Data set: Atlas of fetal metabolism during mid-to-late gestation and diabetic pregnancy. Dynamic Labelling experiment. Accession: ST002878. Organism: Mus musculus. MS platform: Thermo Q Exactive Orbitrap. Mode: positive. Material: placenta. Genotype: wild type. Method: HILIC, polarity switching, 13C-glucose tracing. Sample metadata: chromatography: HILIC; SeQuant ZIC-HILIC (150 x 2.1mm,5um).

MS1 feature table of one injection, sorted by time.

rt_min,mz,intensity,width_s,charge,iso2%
27.27,866.7590,3.7e3,100,-,-
27.27,855.7634,3.2e3,55,-,-
27.27,432.2790,2.9e3,24,-,-
27.33,91.0546,2.6e4,113,-,-
27.33,740.7816,5.9e3,96,-,-
27.33,187.1074,3.8e3,62,-,-
27.33,910.7197,3.8e3,107,-,-
27.33,990.7560,2.9e3,27,-,-
27.33,128.8365,2.8e3,48,-,-
27.38,244.1904,2.8e3,24,-,-
27.44,130.9575,5.5e4,89,-,-
27.44,212.0840,8.2e3,28,-,-
27.44,96.0786,4.1e3,168,-,-
27.44,897.7567,2.9e3,17,-,-
27.44,137.0249,2.6e3,24,-,-
27.49,95.0858,8.5e4,66,-,-
27.49,163.0385,4.0e3,59,-,-
27.49,398.8840,3.7e3,52,-,-
27.55,625.8013,7.1e3,34,-,-
27.55,546.4865,3.9e3,59,-,-
27.55,285.1800,3.3e3,62,-,-
27.55,183.1376,2.9e3,41,-,-
27.61,274.9247,4.7e3,62,-,-
27.61,138.0549,3.5e3,24,-,-
27.61,88.0775,3.3e3,24,-,-
27.73,128.9486,5.5e4,55,-,-
27.73,234.9048,7.6e3,42,-,-
